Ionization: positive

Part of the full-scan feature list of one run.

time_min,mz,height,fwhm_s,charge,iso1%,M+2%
15.86,138.986,2.0e1,5,-,-,-
15.86,544.490,1.6e1,6,-,-,-
15.86,653.694,1.4e1,3,-,-,-
15.86,101.967,1.1e1,12,-,-,-
15.86,594.592,6.1e1,3,-,-,-
15.86,618.605,4.6e1,6,-,-,-
15.86,635.641,3.4e1,5,-,-,-
15.86,534.511,3.3e1,3,-,-,-
15.86,600.549,2.7e1,16,-,-,-
15.86,583.607,2.3e1,7,-,-,-
15.86,555.583,2.1e1,4,-,-,-
15.86,525.538,1.9e1,5,-,-,-
15.86,385.238,1.9e1,5,-,-,-
15.86,645.622,1.9e1,7,-,-,-
15.86,763.457,1.2e1,3,-,-,-
15.86,517.448,1.1e1,4,-,-,-
15.87,575.536,2.5e1,11,-,-,-
15.87,659.634,2.3e1,4,-,-,-
15.87,494.476,2.1e1,5,-,-,-
15.87,647.634,2.0e1,4,-,-,-
15.87,100.960,1.1e1,3,-,-,-
15.88,590.574,6.4e1,8,-,-,-
15.88,538.536,6.3e1,10,1,48,-
15.88,141.986,4.5e1,4,-,-,-
15.88,633.616,2.3e1,6,-,-,-
15.88,670.639,1.9e1,7,-,-,-
15.88,471.251,1.8e1,3,-,-,-
15.88,250.189,1.6e1,4,-,-,-
15.88,928.239,1.5e1,5,-,-,-
15.89,382.208,4.6e1,4,-,-,-
15.89,660.641,3.9e1,3,-,-,-
15.89,595.599,3.1e1,4,-,-,-
15.90,622.629,5.6e1,20,-,-,-
15.90,630.601,3.7e1,8,-,-,-
15.90,508.289,3.3e1,6,-,-,-
15.90,690.687,3.2e1,5,-,-,-
15.90,616.560,2.9e1,5,-,-,-
15.90,694.703,2.4e1,5,-,-,-
15.90,541.226,1.9e1,3,-,-,-
15.90,391.293,1.5e1,3,-,-,-
